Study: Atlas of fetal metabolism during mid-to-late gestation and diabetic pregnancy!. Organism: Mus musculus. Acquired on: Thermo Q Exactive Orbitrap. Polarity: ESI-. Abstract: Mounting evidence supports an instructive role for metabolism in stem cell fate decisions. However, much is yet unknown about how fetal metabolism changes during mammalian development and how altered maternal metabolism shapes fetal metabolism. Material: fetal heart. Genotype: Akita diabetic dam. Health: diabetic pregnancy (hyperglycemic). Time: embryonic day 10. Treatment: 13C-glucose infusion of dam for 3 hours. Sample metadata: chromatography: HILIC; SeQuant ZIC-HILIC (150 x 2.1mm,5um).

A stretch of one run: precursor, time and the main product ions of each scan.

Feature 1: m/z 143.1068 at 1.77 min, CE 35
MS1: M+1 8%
- 125.0956;1
- 143.1068;100

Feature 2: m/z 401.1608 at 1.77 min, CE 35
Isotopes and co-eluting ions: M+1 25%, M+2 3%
- 135.0442;100
- 283.2646;34
- 339.2002;4

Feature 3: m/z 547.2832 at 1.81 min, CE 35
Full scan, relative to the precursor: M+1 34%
- 53.9216;5
- 485.2828;100

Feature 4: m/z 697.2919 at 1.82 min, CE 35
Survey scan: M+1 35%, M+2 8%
- 60.9919;100
- 78.9579;3
- 297.1264;4
- 367.1686;3

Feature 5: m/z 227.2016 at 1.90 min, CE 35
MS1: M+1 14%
- 209.1654;1
- 227.2015;100

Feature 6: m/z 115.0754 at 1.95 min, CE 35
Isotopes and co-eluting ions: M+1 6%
- 71.0126;1
- 115.0754;100

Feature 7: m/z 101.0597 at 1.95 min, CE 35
- 57.0334;100
- 59.0126;45
- 59.0239;8
- 59.0490;22

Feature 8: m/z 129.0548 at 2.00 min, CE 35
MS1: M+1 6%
- 58.9926;60
- 68.9945;51
- 78.0778;7
- 129.0547;100

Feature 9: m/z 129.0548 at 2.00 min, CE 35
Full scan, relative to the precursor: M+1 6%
- 59.0127;8
- 75.0074;7
- 85.0647;100
- 87.0439;10
- 101.8520;3
- 107.0641;2
- 113.0595;3
- 127.0590;3

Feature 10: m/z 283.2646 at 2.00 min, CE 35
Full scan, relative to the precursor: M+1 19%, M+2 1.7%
- 283.1246;1
- 283.2012;1
- 283.2127;1
- 283.2646;100

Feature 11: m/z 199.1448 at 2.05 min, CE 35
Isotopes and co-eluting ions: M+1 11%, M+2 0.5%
- 128.9959;4
- 135.0439;2
- 181.1340;100
- 199.1469;3

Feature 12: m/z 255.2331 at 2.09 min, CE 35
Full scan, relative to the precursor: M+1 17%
- 255.1188;1
- 255.2331;100
- 255.2619;1
- 255.2882;1

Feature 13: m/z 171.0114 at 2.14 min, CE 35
- 59.0125;2
- 73.0282;2
- 79.9562;13
- 93.0334;100
- 127.1123;4
- 154.9467;15
- 154.9595;2

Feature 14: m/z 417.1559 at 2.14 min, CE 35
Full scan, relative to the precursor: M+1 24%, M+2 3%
- 135.0441;100

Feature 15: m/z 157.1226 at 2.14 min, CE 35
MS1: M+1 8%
- 57.0334;1
- 59.0126;1
- 71.0489;1
- 83.0125;1
- 83.0487;1
- 85.0646;2
- 90.9700;1
- 97.0648;1
- 111.0802;1
- 113.0598;2
- 113.0961;4
- 139.0753;2
- 157.1226;100

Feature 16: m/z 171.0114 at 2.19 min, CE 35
- 59.0126;3
- 79.9562;12
- 93.0334;100
- 93.0572;2
- 127.1117;5
- 154.9467;18

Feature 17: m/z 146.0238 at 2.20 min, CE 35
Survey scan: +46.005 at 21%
- 57.0333;31
- 57.0490;27
- 59.0125;45
- 71.0124;35
- 73.0281;87
- 85.0285;39
- 87.0076;77
- 99.0075;79
- 103.0290;83
- 103.0380;34
- 121.0315;100

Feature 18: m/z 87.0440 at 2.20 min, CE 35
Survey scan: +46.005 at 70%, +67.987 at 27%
- 59.0320;6
- 81.8282;6
- 87.0440;100

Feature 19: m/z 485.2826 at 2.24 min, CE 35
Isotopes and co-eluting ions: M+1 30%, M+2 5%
- 53.9187;1
- 53.9216;5
- 469.2498;1
- 485.2827;100

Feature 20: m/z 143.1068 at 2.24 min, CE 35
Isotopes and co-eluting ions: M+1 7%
- 99.0441;1
- 99.0800;1
- 143.1068;100

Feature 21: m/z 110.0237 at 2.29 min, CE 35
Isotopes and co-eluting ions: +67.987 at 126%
- 50.3759;44
- 70.0317;51
- 83.0488;100
- 99.8850;70
- 106.2825;60

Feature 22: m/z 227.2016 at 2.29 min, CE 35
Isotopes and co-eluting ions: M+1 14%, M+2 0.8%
- 209.1655;1
- 227.2016;100

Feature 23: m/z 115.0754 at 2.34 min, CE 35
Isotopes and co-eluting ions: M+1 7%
- 68.9944;2
- 71.0126;16
- 71.0490;2
- 77.9442;1
- 87.0439;1
- 115.0754;100

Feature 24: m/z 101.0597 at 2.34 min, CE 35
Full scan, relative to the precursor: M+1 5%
- 57.0334;100
- 59.0126;12
- 59.0490;21

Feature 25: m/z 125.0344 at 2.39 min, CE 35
- 67.9177;8
- 70.8787;8
- 74.0863;9
- 81.0333;49
- 110.8997;10
- 125.0345;100

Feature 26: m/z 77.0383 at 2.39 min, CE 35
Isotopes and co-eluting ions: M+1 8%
- 55.5148;79
- 72.6588;100
- 73.2608;97
- 74.2111;98

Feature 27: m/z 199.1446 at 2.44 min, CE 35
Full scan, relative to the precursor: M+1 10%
- 68.9945;3
- 128.9958;10
- 181.1340;100
- 199.1464;2

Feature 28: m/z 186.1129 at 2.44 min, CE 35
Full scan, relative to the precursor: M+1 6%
- 97.0647;6
- 123.0805;3
- 125.0961;100
- 142.1229;7
- 168.1018;3
- 186.1129;71

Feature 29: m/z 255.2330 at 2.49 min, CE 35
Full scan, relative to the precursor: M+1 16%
- 255.1374;1
- 255.1794;1
- 255.1850;1
- 255.2331;100

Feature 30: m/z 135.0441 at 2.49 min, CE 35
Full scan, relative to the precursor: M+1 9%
- 91.0542;33
- 107.0490;3
- 108.0205;4
- 135.0441;100

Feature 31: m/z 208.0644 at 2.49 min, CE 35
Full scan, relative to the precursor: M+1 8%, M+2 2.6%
- 79.9561;14
- 80.9640;2
- 208.0646;100

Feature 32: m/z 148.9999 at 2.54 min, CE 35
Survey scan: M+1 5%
- 78.9578;49
- 96.9684;2
- 121.0284;1
- 149.0001;100

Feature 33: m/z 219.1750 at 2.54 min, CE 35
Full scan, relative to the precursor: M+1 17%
- 87.0074;1
- 219.1752;100

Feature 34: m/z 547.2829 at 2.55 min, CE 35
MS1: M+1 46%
- 53.9217;5
- 485.2829;100

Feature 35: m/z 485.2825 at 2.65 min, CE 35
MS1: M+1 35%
- 53.9187;1
- 53.9216;5
- 208.0644;1
- 485.2827;100

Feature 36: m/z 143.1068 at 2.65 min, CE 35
- 53.9046;1
- 57.0334;1
- 59.0126;2
- 61.9087;1
- 66.9176;1
- 71.0489;1
- 73.0283;2
- 78.9988;2
- 83.0491;2
- 85.0281;1
- 95.8538;1
- 99.0440;3
- 99.0803;3
- 125.0597;2
- 127.9576;1
- 143.1068;100

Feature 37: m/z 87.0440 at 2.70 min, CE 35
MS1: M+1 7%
- 87.0076;1
- 87.0224;2
- 87.0440;100
- 87.0685;1

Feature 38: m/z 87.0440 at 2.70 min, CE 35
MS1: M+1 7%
- 55.9429;24
- 71.0129;38
- 73.0103;60
- 73.0283;100
- 87.0442;55

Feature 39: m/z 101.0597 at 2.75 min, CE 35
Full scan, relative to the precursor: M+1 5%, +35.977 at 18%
- 57.0334;100
- 59.0126;61
- 59.0239;12
- 59.0490;19

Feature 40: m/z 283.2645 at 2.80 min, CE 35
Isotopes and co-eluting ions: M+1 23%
- 135.0439;1
- 283.2645;100

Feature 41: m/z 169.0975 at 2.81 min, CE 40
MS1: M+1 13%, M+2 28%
- 52.0464;5
- 58.0817;6
- 71.0125;11
- 75.9297;6
- 88.0446;6
- 95.9041;7
- 96.9588;11
- 125.0341;27
- 125.0960;22
- 150.9880;26
- 152.9668;7
- 169.0974;100

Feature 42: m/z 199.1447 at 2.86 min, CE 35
- 58.9927;20
- 68.9946;24
- 97.9998;13
- 111.0808;6
- 128.9959;100
- 129.0910;3
- 146.9867;15
- 155.0708;7
- 155.1069;3
- 181.1340;87
- 184.0012;3

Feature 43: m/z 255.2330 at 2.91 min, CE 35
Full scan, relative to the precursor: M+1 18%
- 255.1357;1
- 255.2330;100
- 255.2909;1
- 255.3469;1

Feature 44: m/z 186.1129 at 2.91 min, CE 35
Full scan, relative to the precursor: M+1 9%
- 87.0439;4
- 97.0647;6
- 123.0806;3
- 125.0962;100
- 142.1227;7
- 168.1030;4
- 186.1130;78

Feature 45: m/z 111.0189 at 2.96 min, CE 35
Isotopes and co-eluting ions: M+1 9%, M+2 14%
- 54.0272;2
- 67.0176;11
- 85.0823;2
- 111.0190;100

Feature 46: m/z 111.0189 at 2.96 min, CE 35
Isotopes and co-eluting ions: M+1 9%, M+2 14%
- 68.9945;100
- 69.0333;33
- 69.0366;5
- 71.0125;5
- 85.0285;6

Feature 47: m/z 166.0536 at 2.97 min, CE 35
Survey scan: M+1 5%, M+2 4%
- 68.9943;9
- 69.9976;8
- 81.9520;100
- 82.9596;6
- 108.8779;6
- 115.9538;6
- 124.0390;12
- 124.0758;8
- 153.8633;7

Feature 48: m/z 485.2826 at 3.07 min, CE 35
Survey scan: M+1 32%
- 53.9188;1
- 53.9216;5
- 208.0653;3
- 485.2831;100

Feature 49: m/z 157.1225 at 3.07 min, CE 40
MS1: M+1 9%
- 53.9728;2
- 54.0220;2
- 90.9701;11
- 95.0492;5
- 97.0651;3
- 113.0598;12
- 139.0391;5
- 157.1226;100

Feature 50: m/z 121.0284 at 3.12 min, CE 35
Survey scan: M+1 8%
- 77.0385;2
- 79.1021;2
- 93.0334;5
- 121.0285;100

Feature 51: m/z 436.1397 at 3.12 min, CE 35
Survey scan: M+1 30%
- 79.9563;3
- 208.0647;100
- 217.0033;3

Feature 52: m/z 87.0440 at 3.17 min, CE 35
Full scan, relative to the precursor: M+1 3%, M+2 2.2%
- 55.9849;1
- 87.0440;100

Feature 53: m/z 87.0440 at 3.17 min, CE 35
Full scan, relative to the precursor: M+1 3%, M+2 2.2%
- 52.1822;76
- 57.8369;71
- 58.3444;73
- 60.5847;68
- 68.8559;75
- 73.0103;100
- 75.7585;82

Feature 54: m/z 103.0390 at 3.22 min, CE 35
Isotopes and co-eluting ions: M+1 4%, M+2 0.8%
- 57.0334;47
- 59.0126;4
- 85.0284;3
- 101.0233;3
- 103.0390;100

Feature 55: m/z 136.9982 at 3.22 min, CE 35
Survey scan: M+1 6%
- 65.0133;5
- 65.9973;98
- 76.9689;3
- 79.9561;9
- 80.9641;3
- 93.0083;4
- 93.0447;100
- 93.0679;3
- 94.9794;23
- 136.9987;75

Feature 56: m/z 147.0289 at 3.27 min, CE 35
- 57.0336;37
- 59.0127;81
- 71.0490;67
- 87.0078;73
- 129.0181;67
- 147.0279;100

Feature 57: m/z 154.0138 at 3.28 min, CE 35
- 83.0126;18
- 97.9998;47
- 111.0078;100
- 111.0193;55
- 111.0265;17
- 111.0809;25
- 131.0819;10

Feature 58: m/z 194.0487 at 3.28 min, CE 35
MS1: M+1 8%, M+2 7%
- 54.0047;23
- 78.9579;66
- 80.9639;43
- 98.8914;24
- 133.1480;25
- 136.0063;60
- 137.0099;100
- 176.8945;37
- 176.9283;99

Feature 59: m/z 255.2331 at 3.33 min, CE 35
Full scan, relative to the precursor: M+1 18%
- 255.1228;1
- 255.1762;1
- 255.2332;100

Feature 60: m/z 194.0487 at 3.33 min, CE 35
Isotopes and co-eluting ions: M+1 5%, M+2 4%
- 109.9985;63
- 126.0018;53
- 138.0022;100
- 153.0049;33

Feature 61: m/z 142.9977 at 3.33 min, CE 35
- 51.9534;9
- 56.9946;90
- 60.9918;13
- 69.0333;29
- 71.0491;13
- 73.0395;23
- 82.0985;9
- 83.0126;34
- 83.0488;29
- 87.0076;100
- 99.0436;14
- 99.0802;23
- 100.9849;11
- 101.0596;32
- 101.1014;11
- 127.0027;40
- 127.0388;26

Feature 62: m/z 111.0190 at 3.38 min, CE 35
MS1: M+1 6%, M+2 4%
- 67.0176;9
- 68.0128;3
- 92.0967;1
- 111.0190;100

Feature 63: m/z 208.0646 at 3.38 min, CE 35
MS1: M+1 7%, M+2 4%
- 79.9561;16
- 80.9639;2
- 142.0862;1
- 208.0646;100

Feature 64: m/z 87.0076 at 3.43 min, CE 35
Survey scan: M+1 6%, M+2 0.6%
- 56.9564;2
- 59.0125;8
- 59.9839;3
- 60.0378;2
- 69.0411;2
- 77.9050;2
- 87.0076;100

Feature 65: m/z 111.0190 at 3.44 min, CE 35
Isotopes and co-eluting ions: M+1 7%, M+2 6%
- 58.0315;5
- 68.9945;100
- 69.0333;31
- 69.0609;7
- 85.0280;10

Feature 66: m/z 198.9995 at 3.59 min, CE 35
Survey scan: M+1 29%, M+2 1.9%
- 58.9926;21
- 68.9945;28
- 114.0551;5
- 115.0583;5
- 128.9958;100
- 146.9867;16
- 181.1344;7

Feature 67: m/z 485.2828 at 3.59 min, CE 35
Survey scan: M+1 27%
- 53.9188;1
- 53.9216;5
- 63.9551;1
- 87.1054;1
- 88.0392;4
- 99.0550;1
- 146.0817;2
- 171.2085;1
- 176.8850;1
- 218.1036;2
- 259.0522;1
- 292.7376;1
- 305.0519;1
- 310.0568;1
- 322.6594;1
- 350.9933;1
- 396.8208;1
- 485.2829;100

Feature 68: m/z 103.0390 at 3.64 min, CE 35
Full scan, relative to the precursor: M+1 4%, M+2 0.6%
- 57.0334;54
- 59.0126;18
- 85.0284;3
- 101.0234;3
- 103.0389;100

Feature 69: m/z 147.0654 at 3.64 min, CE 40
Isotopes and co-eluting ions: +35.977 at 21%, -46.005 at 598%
- 53.0238;10
- 59.0126;86
- 75.9164;11
- 85.0284;14
- 86.0235;100
- 87.0078;23
- 93.0729;12
- 101.0600;31
- 147.0655;57

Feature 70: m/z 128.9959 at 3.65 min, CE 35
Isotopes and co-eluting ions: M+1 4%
- 58.9927;71
- 68.9945;69
- 85.0284;12
- 85.0647;2
- 111.0440;3
- 128.9958;100

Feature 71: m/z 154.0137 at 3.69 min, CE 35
- 50.9817;22
- 53.0158;24
- 57.9429;28
- 78.0100;26
- 90.9309;27
- 96.9589;82
- 111.0077;100
- 111.0186;44

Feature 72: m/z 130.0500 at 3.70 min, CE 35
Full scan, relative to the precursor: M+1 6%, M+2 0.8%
- 88.0393;100
- 88.0613;2
- 130.0499;10

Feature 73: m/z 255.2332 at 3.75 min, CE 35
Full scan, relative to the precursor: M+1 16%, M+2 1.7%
- 255.1199;1
- 255.2331;100

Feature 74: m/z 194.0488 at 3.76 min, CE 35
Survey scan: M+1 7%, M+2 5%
- 80.9639;36
- 115.0028;14
- 124.0064;50
- 125.0105;22
- 136.0069;100
- 137.0103;74
- 151.0502;16
- 151.0751;14
- 176.9288;55
- 177.0217;14
